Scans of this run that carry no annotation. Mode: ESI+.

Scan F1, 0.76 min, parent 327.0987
strong (>30%): 108.0167 121.0136
medium (5-30%): 93.0037 107.0086 111.0168 122.0171 327.0987
weak (<5%): 65.0064 156.1158 181.1116

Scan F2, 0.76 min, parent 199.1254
strong (>30%): 153.1158 199.1252
medium (5-30%): 70.0314 85.0450 91.0249 95.0301 97.0471 119.0225 151.0707 154.1185

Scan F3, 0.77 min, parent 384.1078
strong (>30%): 188.0496 252.0580
medium (5-30%): 136.0366 146.0365 162.0553 192.0318 206.0487 234.0465 253.0606
weak (<5%): 205.0782

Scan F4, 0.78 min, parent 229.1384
strong (>30%): 84.9977
medium (5-30%): 70.0318 86.0660 116.0441 118.0147 133.0264 144.0780 173.0596 186.0821
weak (<5%): 181.0410

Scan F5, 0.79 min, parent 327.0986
strong (>30%): 121.0134
medium (5-30%): 93.0038 107.0087 108.0164 111.0163 327.0988
weak (<5%): 65.0052 122.0161 181.1154 188.0518

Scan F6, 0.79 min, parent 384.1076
strong (>30%): 188.0500 252.0576
medium (5-30%): 136.0368 146.0368 162.0555 192.0327 205.0776 206.0489 234.0456 253.0609

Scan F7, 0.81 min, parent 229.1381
strong (>30%): 84.9974 116.0437
medium (5-30%): 70.0321 86.0657 118.0143 133.0263 144.0771 167.0952 173.0592 186.0818

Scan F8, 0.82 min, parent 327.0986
strong (>30%): 121.0131
medium (5-30%): 93.0029 107.0090 108.0156 111.0167 122.0157 327.0978
weak (<5%): 65.0047 181.1136 188.0490

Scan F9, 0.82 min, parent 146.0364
strong (>30%): 91.0242 117.0308 118.0377 143.0484 144.0558
medium (5-30%): 84.0131 92.0269 115.0272 116.0316 128.0243

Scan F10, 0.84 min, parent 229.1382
strong (>30%): 70.0320 84.9971 86.0652 116.0437 186.0820
medium (5-30%): 117.0467 118.0384 133.0274 167.0960 169.0550

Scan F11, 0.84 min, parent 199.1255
strong (>30%): 153.1158
medium (5-30%): 85.0452 97.0466 111.0643 154.1189 199.1251
weak (<5%): 95.0306 112.0664 138.0904 151.0719

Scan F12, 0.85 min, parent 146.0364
strong (>30%): 91.0243 117.0308 118.0381 143.0485 144.0559
medium (5-30%): 84.0135 92.0281 115.0273 116.0307 127.0292

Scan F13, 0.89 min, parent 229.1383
strong (>30%): 70.0321 86.0659 116.0437 186.0820
medium (5-30%): 69.0362 84.9971 117.0465 118.0395 133.0271 159.0686

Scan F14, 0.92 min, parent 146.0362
strong (>30%): 91.0243 117.0313 118.0381 143.0492 144.0563
medium (5-30%): 90.0160 92.0273 115.0273 116.0308 146.0358

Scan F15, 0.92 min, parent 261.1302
strong (>30%): 84.0134 86.0658 130.0242 146.0357 162.0442 198.0931
medium (5-30%): 122.0326 132.0773 144.0572 202.0799

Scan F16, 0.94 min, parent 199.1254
strong (>30%): 153.1158
medium (5-30%): 85.0453 97.0466 111.0644 154.1185 199.1251
weak (<5%): 84.0493 111.0273 138.0916

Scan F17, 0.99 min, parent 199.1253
strong (>30%): 153.1158
medium (5-30%): 85.0453 97.0467 111.0640 154.1189 199.1253
weak (<5%): 84.0498 109.0490

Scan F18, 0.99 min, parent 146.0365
strong (>30%): 91.0241 115.0271 117.0308 118.0383 143.0486 144.0561
medium (5-30%): 84.0140 116.0282 128.0250 146.0362

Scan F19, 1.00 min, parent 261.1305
strong (>30%): 84.0132 86.0655 130.0251 198.0930
medium (5-30%): 132.0763 142.0257 146.0361 162.0449 170.0954 202.0784

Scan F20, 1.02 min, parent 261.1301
strong (>30%): 84.0131 86.0657 130.0250 198.0935
medium (5-30%): 132.0757 142.0264 146.0342 162.0435 170.0966 202.0777

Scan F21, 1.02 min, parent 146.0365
strong (>30%): 91.0242 117.0304 118.0384 143.0486 144.0567
medium (5-30%): 84.0136 92.0273 115.0272 116.0315 146.0362

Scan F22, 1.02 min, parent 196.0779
strong (>30%): 118.0384 121.0381 133.0397 135.0432 150.0681 153.1157
medium (5-30%): 85.0448 97.0468 111.0639 118.0142

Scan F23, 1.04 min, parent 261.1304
strong (>30%): 84.0132 86.0656 130.0250
medium (5-30%): 132.0759 146.0378 152.0857 162.0434 170.0959 198.0934 244.1009

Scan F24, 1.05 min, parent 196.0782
strong (>30%): 111.0638 118.0382 121.0384 135.0436 150.0686 153.1158
medium (5-30%): 97.0465 103.0254 119.0461 133.0405

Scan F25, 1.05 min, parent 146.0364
strong (>30%): 91.0244 117.0313 118.0388 143.0495 144.0568 146.0369
medium (5-30%): 84.0139 104.0213 115.0258 128.0237

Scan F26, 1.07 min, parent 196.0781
strong (>30%): 97.0469 118.0378 121.0387 150.0679 153.1158
medium (5-30%): 107.0213 111.0637 118.0149 133.0403 135.0428

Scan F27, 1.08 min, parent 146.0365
strong (>30%): 84.0132 91.0244 115.0279 117.0320 118.0387 143.0498 144.0565 146.0358
medium (5-30%): 77.0068 128.0219

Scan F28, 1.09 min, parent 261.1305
strong (>30%): 84.0134 86.0657
medium (5-30%): 130.0251 132.0766 142.0256 146.0356 152.0830 162.0434 170.0952 198.0934

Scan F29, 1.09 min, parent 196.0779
strong (>30%): 111.0639 118.0380 121.0386 150.0683 153.1160
medium (5-30%): 97.0466 107.0216 119.0459 133.0395 135.0439

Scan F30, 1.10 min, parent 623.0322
strong (>30%): 540.0043 623.0318
medium (5-30%): 331.9436 393.9648 415.9658 455.9836 475.9885 477.9857 541.0065 558.0135

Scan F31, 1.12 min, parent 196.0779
strong (>30%): 97.0466 111.0645 118.0388 121.0388 150.0685 153.1159
medium (5-30%): 107.0215 118.0142 133.0400 135.0434

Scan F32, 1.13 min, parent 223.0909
strong (>30%): 160.0538
medium (5-30%): 104.0209 117.0319 130.0245 132.0557 160.0906 161.0563 206.0636
weak (<5%): 142.0413 178.0663

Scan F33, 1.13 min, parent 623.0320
strong (>30%): 477.9846 540.0037 623.0319
medium (5-30%): 393.9635 413.9711 415.9647 455.9839 475.9905 541.0065 558.0152

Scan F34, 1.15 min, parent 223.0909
strong (>30%): 160.0535
medium (5-30%): 104.0213 130.0253 132.0556 160.0900 161.0565 206.0627
weak (<5%): 117.0302 142.0413 178.0668

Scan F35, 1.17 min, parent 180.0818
strong (>30%): 87.0133 93.0274 94.0352 144.0579 162.0665
medium (5-30%): 77.0067 91.0244 103.0270 118.0386 120.0538

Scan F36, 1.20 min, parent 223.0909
strong (>30%): 160.0532
medium (5-30%): 104.0211 117.0315 130.0245 132.0557 160.0906 161.0561 206.0636
weak (<5%): 133.0594 142.0411

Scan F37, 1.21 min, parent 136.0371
strong (>30%): 119.0087 136.0370
medium (5-30%): 80.0181 91.9940 93.0126 94.0103 120.0100
weak (<5%): 77.0062 78.0006 95.0199

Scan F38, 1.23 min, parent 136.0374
strong (>30%): 91.9943 119.0087 136.0374
medium (5-30%): 77.0057 78.0014 93.0186 94.0100 109.0235 110.0067 120.0116

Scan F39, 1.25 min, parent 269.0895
strong (>30%): 84.9971 107.0086 108.0170 121.0127 136.0379
medium (5-30%): 93.0049 109.0024 111.0151 122.0331 137.0219

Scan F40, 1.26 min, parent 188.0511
strong (>30%): 91.0237 115.0276 117.0307 118.0384 143.0492 144.0462 145.0507 146.0374 170.0751
medium (5-30%): 142.0403

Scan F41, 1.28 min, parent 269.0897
strong (>30%): 84.9966 107.0083 108.0160 121.0134
medium (5-30%): 65.0047 93.0036 109.0001 111.0166 136.0374 137.0215

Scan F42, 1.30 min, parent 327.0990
strong (>30%): 108.0161 121.0132
medium (5-30%): 65.0048 93.0037 107.0083 111.0161 122.0163 327.0983
weak (<5%): 109.0209 181.1118

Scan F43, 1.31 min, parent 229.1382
strong (>30%): 70.0317 86.0653 116.0440
medium (5-30%): 72.0481 84.0506 120.0160 135.0184 158.0390 186.0809 203.0624

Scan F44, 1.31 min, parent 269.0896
strong (>30%): 107.0084 108.0157 121.0137
medium (5-30%): 84.9977 93.0045 111.0178 122.0331 136.0365 137.0213 269.0889

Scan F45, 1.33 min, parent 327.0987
strong (>30%): 121.0133
medium (5-30%): 65.0043 93.0039 107.0084 108.0163 111.0163 122.0153 327.0984
weak (<5%): 181.1133 310.0791

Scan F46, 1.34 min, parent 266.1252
strong (>30%): 84.9974 121.0130
medium (5-30%): 105.0055 107.0088 108.0164 120.0540 136.0377 144.0784 207.0465 266.1262

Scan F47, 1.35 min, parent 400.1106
strong (>30%): 124.9806 130.0253 150.9976 166.0111 168.0273
medium (5-30%): 86.0657 112.0117 116.0439 144.0560 254.0343

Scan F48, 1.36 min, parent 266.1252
strong (>30%): 84.9975 121.0130
medium (5-30%): 105.0051 107.0088 108.0167 120.0540 136.0375 144.0782 207.0470 266.1250

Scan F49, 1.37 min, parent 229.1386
strong (>30%): 70.0317 86.0655 110.0070 116.0428
medium (5-30%): 158.0392 185.0885 196.0562 203.0617 211.0443 212.0272

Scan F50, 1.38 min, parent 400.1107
strong (>30%): 124.9802 130.0243 150.9975 166.0105 168.0265
medium (5-30%): 84.0132 110.0426 112.0119 168.0063 254.0347

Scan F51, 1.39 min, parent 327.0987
strong (>30%): 121.0135
medium (5-30%): 65.0051 93.0034 107.0090 108.0163 111.0157 122.0161 327.0981
weak (<5%): 181.1121 310.0822

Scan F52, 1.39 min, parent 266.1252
strong (>30%): 84.9974 105.0055
medium (5-30%): 86.0019 107.0086 108.0158 120.0545 121.0137 136.0388 207.0476 266.1249

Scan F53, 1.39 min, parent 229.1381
strong (>30%): 70.0320 86.0657 110.0072 116.0432
medium (5-30%): 117.0463 120.0171 185.0863 211.0438 212.0285 213.0868

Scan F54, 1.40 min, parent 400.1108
strong (>30%): 124.9799 130.0244 150.9978 166.0106 168.0264
medium (5-30%): 84.0131 110.0443 112.0125 151.9992 254.0340

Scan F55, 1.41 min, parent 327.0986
strong (>30%): 108.0161 121.0133
medium (5-30%): 93.0031 107.0087 111.0170 122.0162 327.0982
weak (<5%): 65.0043 181.1131 310.0839

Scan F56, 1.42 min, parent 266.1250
strong (>30%): 84.9975 121.0140
medium (5-30%): 105.0064 107.0086 108.0174 111.0172 120.0536 136.0371 144.0773 207.0467

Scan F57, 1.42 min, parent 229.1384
strong (>30%): 70.0317 110.0076 116.0445 120.0185 186.0714
medium (5-30%): 84.0486 86.0652 182.1075 183.0709 185.0851

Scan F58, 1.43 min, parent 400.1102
strong (>30%): 124.9791 130.0249 150.9987 166.0104 168.0271
medium (5-30%): 84.0125 84.0495 112.0126 254.0337 305.0497

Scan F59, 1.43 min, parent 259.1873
strong (>30%): 70.0321 128.0451 162.0445
medium (5-30%): 84.0500 100.0464 116.0437 124.9747 146.0357 170.0381 184.0521

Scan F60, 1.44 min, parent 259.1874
strong (>30%): 70.0323 100.0475 116.0439 128.0445 162.0434 202.0778
medium (5-30%): 84.0505 104.0777 108.0153 146.0380

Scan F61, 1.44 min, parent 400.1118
strong (>30%): 124.9800 130.0247 150.9983 166.0095 168.0265 254.0326
medium (5-30%): 84.0125 116.0421 152.0016 167.0158

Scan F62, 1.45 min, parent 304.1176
strong (>30%): 118.0384 129.0775 130.0391 157.0533 172.0542
medium (5-30%): 142.0247 158.0380 175.0664 188.0513 213.0823

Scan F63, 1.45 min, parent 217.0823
strong (>30%): 144.0571
medium (5-30%): 91.0243 103.0270 135.0529 139.0523 143.0484 145.0585 146.0396 200.1112 215.0966

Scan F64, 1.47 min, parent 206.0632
strong (>30%): 118.0387 132.0552 146.0371 160.0530
medium (5-30%): 91.0236 104.0214 115.0271 117.0317 143.0502 147.0367

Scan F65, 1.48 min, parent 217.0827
strong (>30%): 144.0571
medium (5-30%): 84.0136 84.9968 93.0417 143.0499 145.0590 146.0369 174.0808 215.1028
weak (<5%): 107.0590

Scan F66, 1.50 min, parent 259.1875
strong (>30%): 70.0315 100.0464 116.0443 128.0458 162.0444
medium (5-30%): 84.0506 124.9732 129.0482 130.0400 202.0789

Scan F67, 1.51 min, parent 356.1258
strong (>30%): 269.0895 311.1033 356.1248
medium (5-30%): 86.0657 121.0137 133.0358 182.0406 197.1086 270.0942 312.1077

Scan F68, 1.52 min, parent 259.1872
strong (>30%): 100.0470 116.0443 128.0451
medium (5-30%): 70.0314 84.0131 84.0502 104.0783 108.0170 162.0434 202.0805

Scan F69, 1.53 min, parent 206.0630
strong (>30%): 118.0386 132.0559 160.0536
medium (5-30%): 115.0260 117.0308 143.0474 144.0565 146.0367 161.0585 206.0632

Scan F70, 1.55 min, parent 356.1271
strong (>30%): 121.0138 269.0884 311.1027 356.1261
medium (5-30%): 107.0084 197.1103 200.0523 270.0938 312.1071 339.0965

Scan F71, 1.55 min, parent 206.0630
strong (>30%): 118.0388 132.0558 146.0363 160.0531
medium (5-30%): 104.0207 117.0305 143.0478 144.0563 147.0324 161.0568

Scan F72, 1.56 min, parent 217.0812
strong (>30%): 144.0566
medium (5-30%): 84.0142 143.0485 145.0596 146.0458 170.0741
weak (<5%): 95.0565 130.0388 156.0547 173.0571

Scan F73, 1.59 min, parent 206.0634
strong (>30%): 118.0384 132.0554 160.0537
medium (5-30%): 104.0213 115.0281 130.0389 144.0586 146.0373 159.0692 161.0570

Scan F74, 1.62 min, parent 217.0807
strong (>30%): 144.0569
medium (5-30%): 117.0436 130.0398 143.0485 145.0607 155.0382 157.0539 170.0749 174.0790 215.1011

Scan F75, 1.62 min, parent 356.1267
strong (>30%): 121.0139 197.1096 269.0900 311.1022 356.1263
medium (5-30%): 84.0133 86.0676 105.0064 133.0367 354.2292

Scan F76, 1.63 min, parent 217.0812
strong (>30%): 144.0566
medium (5-30%): 130.0419 143.0485 145.0589 157.0534 170.0763
weak (<5%): 117.0448 155.0380 215.1040 217.0833

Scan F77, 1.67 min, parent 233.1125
strong (>30%): 187.1031
medium (5-30%): 103.0252 132.0551 133.0640 155.0500 160.0899 170.0752 188.0632 188.1068 233.1119

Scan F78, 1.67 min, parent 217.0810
strong (>30%): 144.0571
medium (5-30%): 143.0491 145.0609 157.0528 170.0757
weak (<5%): 117.0406 146.0386 155.0397 156.0583 215.1001

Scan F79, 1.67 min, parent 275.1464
strong (>30%): 216.0952 273.1477
medium (5-30%): 84.0486 98.0677 118.0391 137.0824 146.0376 188.0510 217.0975 231.0998

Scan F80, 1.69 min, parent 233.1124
strong (>30%): 187.1032
medium (5-30%): 103.0262 133.0639 160.0900 170.0751 188.1066 233.1124
weak (<5%): 171.0772 188.0610 231.0969

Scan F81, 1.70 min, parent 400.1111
strong (>30%): 130.0238 150.9978 168.0266
medium (5-30%): 70.0324 112.0111 116.0440 131.0292 152.0026 178.9948 254.0339

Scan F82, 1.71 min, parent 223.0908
strong (>30%): 160.0536
medium (5-30%): 104.0204 130.0244 132.0559 161.0569 206.0640
weak (<5%): 117.0304 118.0367 133.0577 178.0662

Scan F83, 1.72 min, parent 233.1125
strong (>30%): 187.1033
medium (5-30%): 160.0893 170.0754 188.1067 233.1123
weak (<5%): 103.0254 133.0623 158.0738 171.0804 188.0608

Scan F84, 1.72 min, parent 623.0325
strong (>30%): 477.9849 540.0037 623.0318
medium (5-30%): 331.9449 393.9639 413.9717 415.9663 455.9844 475.9893 558.0168

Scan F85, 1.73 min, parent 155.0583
strong (>30%): 95.0311
medium (5-30%): 81.0135 93.0172 123.0297 130.0408
weak (<5%): 82.0220 91.0245

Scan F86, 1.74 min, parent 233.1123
strong (>30%): 187.1034
medium (5-30%): 103.0253 160.0901 170.0750 188.1058 233.1124
weak (<5%): 120.0541 133.0632 158.0742 171.0785

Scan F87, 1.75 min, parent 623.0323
strong (>30%): 540.0019 623.0312
medium (5-30%): 393.9638 413.9691 415.9658 455.9807 475.9901 477.9857 541.0089 558.0133

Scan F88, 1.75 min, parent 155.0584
strong (>30%): 95.0303
medium (5-30%): 68.0155 81.0134 96.0341 123.0299 130.0397
weak (<5%): 82.0195 93.0135 110.0419

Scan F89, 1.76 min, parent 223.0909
strong (>30%): 132.0557 160.0532
medium (5-30%): 104.0204 130.0247 161.0564 206.0628
weak (<5%): 117.0303 133.0594 142.0412 178.0672

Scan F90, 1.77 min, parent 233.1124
strong (>30%): 187.1031
medium (5-30%): 160.0903 170.0748 188.1063 233.1126
weak (<5%): 103.0261 120.0549 132.0559 133.0629 171.0791

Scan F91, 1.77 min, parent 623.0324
strong (>30%): 540.0045 623.0321
medium (5-30%): 331.9434 393.9644 413.9689 415.9660 455.9837 475.9901 477.9848 558.0151

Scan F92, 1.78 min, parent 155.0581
strong (>30%): 95.0306
medium (5-30%): 81.0123 91.0264 96.0333 123.0294
weak (<5%): 68.0178 82.0259 106.0372 130.0412 153.1127

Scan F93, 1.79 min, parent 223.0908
strong (>30%): 160.0535
medium (5-30%): 104.0204 117.0306 130.0242 132.0557 161.0571 206.0632
weak (<5%): 118.0379 142.0416 178.0665

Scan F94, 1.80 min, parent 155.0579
strong (>30%): 81.0134 95.0310
medium (5-30%): 68.0165 69.0127 77.0077 93.0130 96.0343 103.0256 123.0281 130.0401

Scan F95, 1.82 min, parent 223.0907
strong (>30%): 160.0534
medium (5-30%): 104.0209 130.0247 132.0555 161.0563 206.0626
weak (<5%): 115.0270 117.0307 142.0400 178.0650

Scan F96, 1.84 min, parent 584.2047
strong (>30%): 231.0269 325.0893 454.1377
medium (5-30%): 147.0352 149.0511 326.0932 379.0994 436.1284 437.1452 566.1914

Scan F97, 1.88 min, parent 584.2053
strong (>30%): 231.0267 325.0894
medium (5-30%): 147.0347 149.0507 177.0112 254.0458 326.0904 437.1462 454.1369 566.1939

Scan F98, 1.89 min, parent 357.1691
strong (>30%): 197.1095 228.0721
medium (5-30%): 84.0131 86.0657 116.0443 121.0134 133.0359 191.0860 225.1071 229.0666

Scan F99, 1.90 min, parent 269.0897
strong (>30%): 84.9977 107.0088 121.0137
medium (5-30%): 65.0056 93.0034 108.0158 111.0160 136.0377 163.0292 207.0215

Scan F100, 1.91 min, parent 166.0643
strong (>30%): 93.0282 120.0543
medium (5-30%): 77.0051 79.0221 84.9299 103.0262 105.0406 118.0384 121.0603
weak (<5%): 105.0160

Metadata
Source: Agaricus californicus
MS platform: impact HD
Study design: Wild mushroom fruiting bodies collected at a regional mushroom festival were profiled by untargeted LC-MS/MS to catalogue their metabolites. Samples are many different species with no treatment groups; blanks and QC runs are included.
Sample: material: mushroom fruiting body tissue; setting: wild collected, mushroom festival, rural; extract: methanol
Dataset: Mount Pisgah Mushrooms 2019 Samples
Tags: Mushrooms, Mount Pisgah
Repository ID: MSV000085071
